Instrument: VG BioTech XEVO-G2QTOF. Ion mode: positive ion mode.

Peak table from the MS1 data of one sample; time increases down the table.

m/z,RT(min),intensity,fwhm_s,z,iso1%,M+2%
518.142,4.34,4.9e2,1,-,-,-
193.050,4.34,3.7e2,1,-,-,-
384.118,4.34,3.5e2,1,-,-,-
391.069,4.35,4.6e2,2,-,-,-
231.979,4.35,3.6e2,1,-,-,-
231.069,4.35,3.2e2,3,-,-,-
735.090,4.36,4.5e2,1,-,-,-
158.002,4.36,3.5e2,1,-,-,-
649.111,4.36,3.2e2,2,-,-,-
207.139,4.36,3.3e2,1,-,-,-
171.993,4.36,4.2e2,3,-,-,-
545.133,4.36,3.4e2,2,-,-,-
338.123,4.37,5.2e2,2,-,-,-
89.507,4.37,4.4e2,2,-,-,-
171.149,4.37,4.0e2,0,-,-,-
156.966,4.37,3.8e2,1,-,-,-
209.047,4.37,3.2e2,1,1,26,-
518.134,4.37,4.4e2,1,-,-,-
209.070,4.37,3.5e2,1,-,-,-
355.118,4.37,3.4e2,1,-,-,-
379.037,4.38,4.8e2,1,-,-,-
679.148,4.38,4.3e2,1,-,-,-
184.985,4.38,3.7e2,2,-,-,-
110.523,4.38,3.4e2,1,-,-,-
137.988,4.38,3.3e2,1,-,-,-
207.139,4.38,3.1e2,1,-,-,-
395.005,4.38,4.2e2,1,-,-,-
89.507,4.38,5.8e2,2,-,-,-
649.141,4.38,5.3e2,1,-,-,-
275.053,4.38,4.9e2,1,-,-,-
358.121,4.39,3.2e2,1,-,-,-
183.970,4.39,3.2e2,1,-,-,-
199.989,4.39,4.2e2,4,-,-,-
217.107,4.39,3.3e2,0,-,-,-
325.109,4.40,4.6e2,2,-,-,-
679.153,4.40,3.3e2,1,-,-,-
363.065,4.40,6.0e2,1,-,-,-
225.076,4.40,4.8e2,1,-,-,-
199.986,4.40,3.7e2,2,-,-,-
809.290,4.41,3.3e2,2,-,-,-
217.109,4.41,4.4e2,2,-,-,-
199.988,4.41,3.6e2,3,-,-,-
137.990,4.41,4.2e2,1,-,-,-
96.962,4.41,3.8e2,4,-,-,-
513.109,4.41,3.4e2,1,-,-,-
355.121,4.42,6.6e2,3,-,-,-
341.085,4.42,5.3e2,1,-,-,-
355.116,4.42,4.8e2,2,-,-,-
339.077,4.42,6.3e2,1,-,-,-
517.137,4.42,5.3e2,3,-,-,-
154.992,4.42,4.4e2,5,1,17,-
363.066,4.43,3.5e2,1,-,-,-
341.079,4.43,3.1e2,2,-,-,-
383.106,4.43,3.3e2,1,-,-,-
339.071,4.43,6.8e2,4,-,-,-
335.165,4.44,3.8e2,0,-,-,-
130.009,4.44,3.3e2,1,-,-,-
175.041,4.45,3.5e2,1,-,-,-
175.038,4.45,3.4e2,2,-,-,-
98.513,4.46,3.9e2,2,-,-,-
513.108,4.46,3.1e2,2,-,-,-
159.963,4.46,3.6e2,1,-,-,-
231.050,4.46,3.7e2,2,-,-,-
303.133,4.46,3.7e2,2,-,-,-
335.062,4.46,4.3e2,1,-,-,-
325.055,4.47,3.4e2,2,-,-,-
512.204,4.48,3.7e2,1,-,-,-
335.062,4.48,5.5e2,0,-,-,-
152.070,4.48,4.4e2,1,-,-,-
110.523,4.48,3.2e2,1,-,-,-
152.075,4.49,3.5e2,0,-,-,-
171.151,4.50,3.1e2,2,-,-,-
207.139,4.50,6.7e2,3,-,-,-
156.967,4.50,3.6e2,3,-,-,-
158.004,4.50,5.9e2,2,-,-,-
164.073,4.50,4.2e2,1,-,-,-
171.994,4.51,7.2e2,2,-,-,-
152.075,4.51,3.2e2,1,-,-,-
127.039,4.52,4.4e2,0,-,-,-
111.523,4.52,3.8e2,2,-,-,-
339.072,4.52,4.1e2,1,-,-,-
517.131,4.53,3.7e2,1,-,-,-
340.083,4.53,5.7e2,1,-,-,-
154.991,4.54,4.9e2,7,-,-,-
199.989,4.54,4.6e2,3,-,-,-
339.076,4.54,4.3e2,1,-,-,-
517.133,4.55,3.2e2,1,-,-,-
159.964,4.55,3.9e2,2,-,-,-
96.959,4.55,3.5e2,1,-,-,-
171.150,4.55,3.1e2,4,-,-,-
340.086,4.56,3.2e2,1,-,-,-
139.988,4.56,3.7e2,2,-,-,-
137.990,4.57,3.9e2,1,-,-,-
152.071,4.57,3.2e2,3,-,-,-
340.080,4.57,6.2e2,3,-,-,-
648.135,4.58,4.5e2,2,-,-,-
179.068,4.58,3.2e2,1,-,-,-
648.140,4.59,3.8e2,1,-,-,-
208.070,4.59,3.8e2,1,-,-,-
90.505,4.60,3.4e2,2,-,-,-
171.994,4.60,5.6e2,3,-,-,-
110.522,4.60,4.1e2,1,-,-,-
339.072,4.60,4.4e2,2,-,-,-
191.035,4.60,3.5e2,2,-,-,-
158.002,4.60,4.3e2,1,-,-,-
184.987,4.61,3.8e2,1,-,-,-
111.985,4.61,3.5e2,1,-,-,-
189.128,4.61,3.1e2,1,-,-,-
487.131,4.61,4.3e2,1,-,-,-
209.155,4.61,6.5e2,2,-,-,-
279.094,4.61,3.3e2,1,-,-,-
335.063,4.62,3.4e2,2,-,-,-
409.090,4.62,4.8e2,1,-,-,-
137.989,4.62,4.1e2,2,-,-,-
317.053,4.62,3.9e2,1,-,-,-
171.150,4.62,3.8e2,2,-,-,-
96.964,4.63,3.5e2,1,-,-,-
388.162,4.63,7.1e2,2,1,19,-
199.990,4.63,3.9e2,1,-,-,-
111.523,4.63,3.6e2,1,-,-,-
127.040,4.63,4.8e2,2,-,-,-
159.962,4.63,3.5e2,1,-,-,-
159.968,4.64,3.7e2,1,-,-,-
576.181,4.67,4.5e2,1,-,-,-
184.986,4.67,3.5e2,3,-,-,-
111.521,4.67,3.2e2,1,-,-,-
159.964,4.68,4.0e2,1,-,-,-
90.506,4.68,3.9e2,2,-,-,-
156.967,4.68,4.3e2,2,-,-,-
279.094,4.71,3.1e2,2,-,-,-
137.989,4.71,3.2e2,2,-,-,-
154.992,4.71,4.4e2,2,-,-,-
152.072,4.71,3.2e2,3,-,-,-
116.072,4.71,6.5e2,3,-,-,-
647.139,4.73,4.2e2,1,-,-,-
154.992,4.73,5.4e2,1,-,-,-
171.151,4.74,3.1e2,2,-,-,-
647.128,4.74,6.9e2,2,-,-,-
111.523,4.74,3.2e2,4,-,-,-
199.990,4.75,5.1e2,3,-,-,-
139.989,4.75,3.3e2,1,-,-,-
137.988,4.75,3.2e2,2,-,-,-
159.964,4.76,3.9e2,5,-,-,-
130.009,4.76,3.2e2,2,-,-,-
156.968,4.78,3.8e2,2,-,-,-
171.148,4.79,3.1e2,2,-,-,-
182.982,4.79,3.2e2,1,-,-,-
335.158,4.80,7.1e2,1,-,-,-
199.987,4.80,5.3e2,1,-,-,-
340.073,4.80,3.1e2,2,-,-,-
169.975,4.81,3.7e2,1,-,-,-
209.154,4.82,3.5e2,3,-,-,-
113.964,4.82,5.9e2,1,-,-,-
158.006,4.82,5.5e2,1,-,-,-
199.987,4.82,4.6e2,1,-,-,-
647.139,4.82,3.9e2,1,-,-,-
96.963,4.82,3.4e2,1,-,-,-
303.136,4.82,3.2e2,2,-,-,-
111.520,4.82,3.2e2,2,-,-,-
89.507,4.83,7.1e2,1,-,-,-
615.253,4.83,4.8e2,1,-,-,-
135.081,4.83,3.4e2,1,-,-,-
158.004,4.83,3.8e2,1,-,-,-
171.150,4.83,4.2e2,1,-,-,-
111.985,4.84,4.0e2,1,-,-,-
90.507,4.85,3.9e2,3,-,-,-
182.964,4.85,3.1e2,3,-,-,-
152.071,4.86,3.1e2,1,-,-,-
199.990,4.86,3.6e2,2,-,-,-
139.988,4.87,4.3e2,3,-,-,-
169.978,4.87,6.7e2,10,-,-,-
207.069,4.87,6.0e2,1,-,-,-
647.122,4.87,4.9e2,2,-,-,-
158.004,4.88,4.9e2,4,-,-,-
111.523,4.88,4.2e2,1,-,-,-
647.114,4.88,3.9e2,1,-,-,-
169.982,4.89,4.3e2,1,-,-,-
199.991,4.89,3.1e2,1,-,-,-
171.997,4.90,4.2e2,1,-,-,-
603.279,4.90,3.5e2,2,-,-,-
171.994,4.91,5.9e2,1,-,-,-
665.287,4.91,6.6e2,1,-,-,-
96.962,4.91,4.5e2,2,-,-,-
268.578,4.91,3.1e2,1,-,-,-
207.066,4.91,7.2e2,3,-,-,-
254.610,4.91,5.8e2,1,2,32,-
508.209,4.91,3.1e2,1,1,38,-
139.988,4.91,3.5e2,1,-,-,-
199.987,4.92,4.3e2,2,-,-,-
156.967,4.92,4.3e2,3,-,-,-
647.117,4.92,3.5e2,1,-,-,-
793.331,4.92,5.1e2,3,-,-,-
527.202,4.92,3.3e2,1,-,-,-
617.264,4.92,4.6e2,2,-,-,-
191.144,4.92,3.8e2,5,-,-,-
89.507,4.92,6.7e2,2,-,-,-
809.327,4.93,4.2e2,2,-,-,-
124.076,4.93,4.2e2,3,-,-,-
794.333,4.93,3.3e2,1,1,40,-
665.281,4.93,5.4e2,1,1,33,-
199.991,4.93,3.8e2,2,-,-,-
184.986,4.93,4.1e2,3,-,-,-
158.004,4.94,5.1e2,2,-,-,-
207.066,4.94,4.9e2,2,-,-,-
139.990,4.94,3.3e2,0,-,-,-
165.091,4.95,5.0e2,1,-,-,-
90.506,4.95,3.6e2,1,-,-,-
209.154,4.96,6.3e2,3,-,-,-
649.296,4.96,4.4e2,1,-,-,-
111.522,4.96,3.8e2,1,-,-,-
111.524,4.97,4.8e2,1,-,-,-
207.139,4.97,3.9e2,2,-,-,-
113.965,4.97,4.7e2,2,-,-,-
457.208,4.97,4.1e2,1,-,-,-
647.122,4.97,4.2e2,3,-,-,-
171.151,4.97,3.7e2,1,-,-,-
184.986,4.98,4.7e2,2,-,-,-
158.003,4.98,4.7e2,1,-,-,-
89.502,4.98,3.1e2,1,-,-,-
199.989,4.99,4.5e2,2,-,-,-
113.964,5.00,3.9e2,1,-,-,-
90.507,5.00,3.7e2,0,-,-,-
137.985,5.00,3.4e2,1,-,-,-
159.964,5.00,3.2e2,2,-,-,-
111.523,5.00,3.4e2,3,-,-,-
113.965,5.01,5.0e2,2,-,-,-
647.132,5.01,3.6e2,3,-,-,-
207.160,5.01,4.2e2,3,-,-,-
90.503,5.01,3.5e2,3,-,-,-
96.963,5.01,4.9e2,1,-,-,-
110.523,5.02,3.3e2,1,-,-,-
229.141,5.02,5.4e2,1,-,-,-
169.978,5.03,6.1e2,7,-,-,-
457.206,5.03,4.3e2,1,-,-,-
573.277,5.03,3.3e2,2,-,-,-
439.198,5.04,4.2e2,1,-,-,-
192.148,5.04,3.3e2,1,-,-,-
182.967,5.04,3.2e2,1,-,-,-
90.509,5.04,3.8e2,1,-,-,-
139.989,5.05,3.2e2,1,-,-,-
96.963,5.05,4.5e2,3,-,-,-
171.150,5.05,3.5e2,1,-,-,-
647.125,5.05,4.0e2,2,-,-,-
199.987,5.06,5.1e2,1,-,-,-
111.987,5.06,3.1e2,1,-,-,-
207.068,5.06,3.1e2,1,-,-,-
159.966,5.07,3.2e2,1,-,-,-
169.979,5.07,6.3e2,4,-,-,-
137.988,5.07,4.4e2,2,-,-,-
111.522,5.07,3.2e2,3,-,-,-
90.504,5.07,3.1e2,2,-,-,-
199.991,5.07,4.6e2,1,-,-,-
110.522,5.08,3.4e2,1,-,-,-
159.964,5.08,3.6e2,2,-,-,-
98.512,5.08,3.4e2,3,-,-,-
90.508,5.08,4.2e2,2,-,-,-
171.151,5.08,3.8e2,1,-,-,-
158.004,5.08,7.3e2,3,-,-,-
139.988,5.09,3.4e2,2,-,-,-
171.149,5.10,3.6e2,2,-,-,-
673.189,5.10,3.1e2,1,-,-,-
328.601,5.10,3.6e2,1,-,-,-
307.123,5.10,4.9e2,2,-,-,-
452.225,5.10,3.9e2,1,-,-,-
591.290,5.10,3.1e2,3,-,-,-
617.264,5.10,5.4e2,1,-,-,-
647.127,5.11,3.4e2,2,-,-,-
633.258,5.11,3.4e2,1,-,-,-
336.599,5.11,6.6e2,2,-,-,-
140.071,5.11,3.4e2,1,-,-,-
673.199,5.11,5.7e2,1,-,-,-
111.986,5.11,4.0e2,1,-,-,-
338.103,5.11,4.2e2,1,-,-,-
111.522,5.11,4.0e2,1,-,-,-
288.143,5.11,3.4e2,1,-,-,-
512.207,5.11,7.0e2,3,-,-,-
329.097,5.11,5.2e2,1,1,35,-
110.521,5.11,4.2e2,0,-,-,-
313.122,5.11,3.7e2,2,-,-,-
159.964,5.12,4.1e2,1,-,-,-
124.077,5.12,3.3e2,1,-,-,-
164.069,5.12,3.3e2,1,-,-,-
452.219,5.12,6.8e2,1,-,-,-
315.106,5.12,5.7e2,1,2,65,-
182.082,5.12,5.3e2,2,-,-,-
337.101,5.12,5.3e2,1,-,-,-
496.205,5.12,4.7e2,2,-,-,-
617.256,5.13,4.4e2,0,-,-,-
288.146,5.13,3.6e2,1,-,-,-
336.594,5.13,4.3e2,1,-,-,-
335.062,5.13,3.4e2,2,-,-,-
328.101,5.14,3.3e2,2,-,-,-
171.150,5.14,4.3e2,2,1,22,-
199.990,5.14,4.1e2,1,-,-,-
184.987,5.15,5.0e2,1,-,-,-
96.964,5.15,4.1e2,1,-,-,-
139.989,5.15,3.2e2,1,-,-,-
127.040,5.15,3.2e2,1,-,-,-
619.233,5.15,3.2e2,1,-,-,-
90.505,5.15,5.2e2,1,-,-,-
96.962,5.16,5.6e2,1,-,-,-
159.965,5.17,4.5e2,1,-,-,-
98.513,5.17,4.2e2,2,-,-,-
171.150,5.17,3.9e2,1,-,-,-
158.006,5.18,3.8e2,1,-,-,-
356.125,5.18,3.9e2,2,-,-,-
338.113,5.19,3.8e2,1,-,-,-
337.110,5.19,6.4e2,1,-,-,-
635.268,5.20,3.2e2,2,-,-,-
156.968,5.22,4.0e2,4,-,-,-
137.987,5.23,4.0e2,2,-,-,-
207.065,5.23,3.3e2,2,-,-,-
110.522,5.24,3.1e2,1,-,-,-
111.523,5.25,4.8e2,1,-,-,-
199.989,5.26,5.4e2,7,-,-,-
137.988,5.26,4.0e2,1,-,-,-
171.994,5.28,6.9e2,7,-,-,-
543.211,5.28,4.3e2,1,-,-,-
156.967,5.28,3.9e2,4,-,-,-
113.018,5.28,4.9e2,1,-,-,-
158.004,5.28,5.9e2,1,-,-,-
184.985,5.28,4.4e2,1,-,-,-
543.217,5.29,6.0e2,1,-,-,-
110.521,5.29,3.1e2,1,-,-,-
159.965,5.29,4.8e2,1,-,-,-
543.209,5.30,5.6e2,1,-,-,-
139.988,5.30,3.9e2,1,-,-,-
207.066,5.30,3.9e2,1,-,-,-
90.505,5.30,5.4e2,1,-,-,-
130.009,5.30,3.1e2,2,-,-,-
171.992,5.30,4.6e2,1,-,-,-
98.513,5.30,4.6e2,1,-,-,-
171.149,5.31,4.5e2,2,-,-,-
137.988,5.31,4.2e2,1,1,13,-
113.965,5.32,5.6e2,1,-,-,-
89.499,5.33,3.2e2,1,-,-,-
110.523,5.33,3.5e2,0,-,-,-
111.522,5.34,4.2e2,1,-,-,-
158.002,5.35,6.9e2,3,-,-,-
159.963,5.36,4.2e2,0,-,-,-
154.991,5.36,6.9e2,11,-,-,-
113.017,5.36,3.1e2,0,-,-,-
110.523,5.36,3.6e2,1,-,-,-
169.979,5.37,6.5e2,4,-,-,-
137.987,5.37,4.5e2,2,-,-,-
116.072,5.38,7.2e2,8,-,-,-
91.503,5.38,3.2e2,1,-,-,-
184.987,5.38,5.6e2,7,-,-,-
96.962,5.38,4.1e2,4,-,-,-
158.005,5.39,5.4e2,1,-,-,-
111.522,5.39,4.7e2,1,-,-,-
90.507,5.39,4.3e2,1,-,-,-
141.961,5.39,6.7e2,1,-,-,-
111.985,5.39,4.2e2,4,-,-,-
113.018,5.40,3.4e2,0,-,-,-
98.513,5.40,3.6e2,2,-,-,-
159.964,5.41,4.8e2,4,-,-,-
110.519,5.41,3.2e2,1,-,-,-
139.989,5.42,4.8e2,1,-,-,-
543.199,5.42,3.5e2,1,-,-,-
111.985,5.43,4.4e2,1,-,-,-
209.154,5.43,4.1e2,2,-,-,-
156.967,5.43,4.0e2,3,-,-,-
89.501,5.43,3.4e2,1,-,-,-
111.523,5.44,3.3e2,1,-,-,-
543.208,5.44,6.0e2,2,-,-,-
98.512,5.44,3.3e2,1,-,-,-
130.008,5.45,3.9e2,3,-,-,-
163.115,5.45,4.7e2,1,-,-,-
207.067,5.46,3.5e2,1,-,-,-
525.195,5.46,3.2e2,1,-,-,-
189.092,5.46,6.1e2,3,-,-,-
163.112,5.46,4.8e2,2,-,-,-
395.046,5.47,3.5e2,1,1,41,88
133.102,5.47,6.0e2,2,-,-,-
137.988,5.47,4.2e2,2,-,-,-
207.103,5.47,3.3e2,2,-,-,-
525.201,5.48,7.3e2,2,1,15,-
98.513,5.48,4.3e2,1,-,-,-
421.189,5.48,3.3e2,1,-,-,-
110.521,5.48,3.6e2,0,-,-,-
184.986,5.49,6.0e2,2,-,-,-
543.201,5.49,5.8e2,1,-,-,-
90.508,5.49,3.5e2,1,-,-,-
543.212,5.50,5.7e2,3,-,-,-
171.151,5.50,3.8e2,5,-,-,-
161.099,5.50,4.6e2,1,-,-,-
90.504,5.51,4.9e2,1,-,-,-
156.969,5.51,3.8e2,2,-,-,-
90.507,5.52,4.5e2,1,-,-,-
112.520,5.53,3.3e2,1,-,-,-
110.523,5.53,4.1e2,1,-,-,-
111.987,5.53,4.2e2,1,-,-,-
113.018,5.53,3.6e2,1,-,-,-
241.885,5.54,3.2e2,1,-,-,-
199.989,5.54,4.8e2,1,-,-,-
110.521,5.54,3.2e2,2,-,-,-
111.985,5.55,3.5e2,2,-,-,-
171.154,5.55,3.3e2,1,-,-,-
199.993,5.55,3.5e2,1,-,-,-
